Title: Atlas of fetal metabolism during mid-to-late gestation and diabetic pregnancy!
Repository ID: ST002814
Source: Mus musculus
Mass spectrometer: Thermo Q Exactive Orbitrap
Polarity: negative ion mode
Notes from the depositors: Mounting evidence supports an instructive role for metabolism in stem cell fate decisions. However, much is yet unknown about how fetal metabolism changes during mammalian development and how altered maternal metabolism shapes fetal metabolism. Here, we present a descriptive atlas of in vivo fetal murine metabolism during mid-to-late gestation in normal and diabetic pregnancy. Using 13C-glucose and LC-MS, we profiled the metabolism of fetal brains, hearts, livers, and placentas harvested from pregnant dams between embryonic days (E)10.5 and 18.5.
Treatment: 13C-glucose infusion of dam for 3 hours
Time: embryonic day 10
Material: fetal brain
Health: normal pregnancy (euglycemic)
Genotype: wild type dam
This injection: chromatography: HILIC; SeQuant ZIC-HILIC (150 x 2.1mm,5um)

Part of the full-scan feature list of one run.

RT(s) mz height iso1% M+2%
1028 198.9333 2.8e4 - -
1028 416.7628 2.8e4 - -
1028 702.6294 2.6e4 - -
1028 474.7278 2.5e4 - -
1028 124.9644 2.4e4 - -
1028 553.7270 2.4e4 - -
1028 220.9205 2.3e4 - -
1028 498.7085 2.3e4 - -
1028 115.0153 2.0e4 - -
1028 118.9419 1.9e4 - -
1028 154.9345 1.9e4 - -
1028 704.6284 1.5e4 - -
1031 116.9629 9.8e4 - -
1031 106.9924 9.5e4 - -
1031 125.0030 6.6e4 - -
1031 182.9550 6.3e4 - -
1031 72.9516 5.7e4 - -
1031 160.8933 5.5e4 - -
1031 542.7368 5.2e4 - -
1031 183.0307 5.1e4 - -
1031 520.7283 4.8e4 - -
1031 138.8961 4.3e4 - -
1031 664.6748 3.9e4 - -
1031 85.0104 3.8e4 - -
1031 526.7624 3.4e4 - -
1031 582.6909 3.0e4 - -
1031 724.6120 2.6e4 - -
1031 119.0003 2.5e4 - -
1031 740.5853 2.5e4 - -
1031 121.9655 2.4e4 - -
1031 544.7344 2.1e4 - -
1031 808.5927 2.0e4 - -
1031 536.7023 2.0e4 - -
1031 658.6659 1.9e4 - -
1031 604.7046 1.8e4 - -
1031 150.9824 1.8e4 - -
1031 141.9535 1.6e4 - -
1034 564.7191 8.6e4 - -
1034 466.7605 6.5e4 - -
1034 116.9750 5.9e4 - -
